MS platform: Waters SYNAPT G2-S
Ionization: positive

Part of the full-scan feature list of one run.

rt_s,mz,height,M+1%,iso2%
643,423.188,4.9e2,-,-
643,472.168,4.9e2,-,-
644,714.294,7.5e2,-,-
644,277.115,6.9e2,-,-
645,687.188,5.3e2,-,-
645,455.137,7.1e2,-,-
645,471.110,7.1e2,-,-
645,876.380,6.0e2,-,-
647,445.109,9.1e2,-,-
647,708.279,8.3e2,-,-
647,779.321,6.9e2,-,-
647,880.108,6.9e2,-,-
647,507.993,6.8e2,-,-
647,565.256,5.5e2,-,-
647,420.100,5.1e2,-,-
649,396.189,7.2e2,-,-
649,454.153,6.4e2,-,-
649,916.090,5.9e2,-,-
649,536.155,4.9e2,-,-
649,834.390,6.5e2,-,-
649,494.226,5.7e2,-,-
649,648.286,5.5e2,-,-
649,757.271,5.5e2,-,-
649,345.082,5.4e2,-,-
649,908.248,5.4e2,-,-
649,418.144,5.3e2,-,-
650,559.938,1.1e3,-,-
650,324.146,1.0e3,-,-
650,611.172,6.7e2,-,-
650,510.246,6.4e2,-,-
650,833.394,6.0e2,-,-
650,659.235,5.7e2,-,-
650,570.904,5.6e2,-,-
650,653.313,5.3e2,-,-
651,563.933,1.1e3,-,-
651,778.333,7.5e2,-,-
651,542.205,5.3e2,-,-
651,156.959,5.3e2,-,-
651,546.200,5.6e2,-,-
651,379.129,5.5e2,-,-
651,462.202,5.3e2,-,-
654,433.161,6.3e2,-,-
654,183.037,6.2e2,-,-
654,403.144,6.0e2,-,-
655,183.082,9.3e2,-,-
655,674.300,8.4e2,-,-
655,604.270,6.2e2,-,-
655,494.223,5.5e2,-,-
655,275.098,5.4e2,-,-
655,612.170,5.0e2,-,-
655,111.090,1.1e3,-,-
655,670.332,8.0e2,-,-
655,372.158,6.2e2,-,-
655,341.174,5.8e2,-,-
657,630.276,8.8e2,47,-
657,528.192,9.3e2,-,-
657,462.187,8.7e2,-,-
657,533.236,8.0e2,-,-
657,671.331,6.3e2,-,-
658,485.198,9.3e2,-,-
658,533.227,5.8e2,-,-
658,433.174,5.7e2,-,-
658,391.163,5.2e2,-,-
658,490.151,4.9e2,-,-
658,426.166,6.3e2,-,-
659,563.932,8.9e2,-,-
659,277.113,6.0e2,-,-
659,324.152,5.6e2,-,-
659,427.143,5.5e2,-,-
659,483.245,5.3e2,-,-
659,471.173,9.2e2,-,-
659,980.255,6.5e2,-,-
659,443.192,5.7e2,-,-
659,159.044,5.2e2,-,-
659,546.199,5.0e2,-,-
660,551.241,5.3e2,-,-
660,740.381,8.9e2,-,-
660,462.179,8.8e2,-,-
660,246.074,5.9e2,-,-
660,275.099,5.6e2,-,-
661,551.251,5.5e2,-,-
661,740.376,9.3e2,-,-
661,531.754,6.3e2,-,-
661,415.164,5.7e2,-,-
661,531.259,5.5e2,-,-
661,790.369,5.5e2,-,-
661,536.156,5.1e2,56,-
661,361.138,5.1e2,-,-
661,675.301,5.0e2,-,-
662,652.316,7.4e2,-,-
662,268.294,7.0e2,-,-
662,352.208,6.2e2,-,-
662,575.283,5.2e2,93,-
662,763.345,8.2e2,-,-
662,262.146,8.0e2,-,-
662,648.275,7.5e2,-,-
662,515.206,6.5e2,-,-
662,936.459,6.3e2,-,-
662,750.363,6.0e2,-,-
662,490.201,5.1e2,-,-
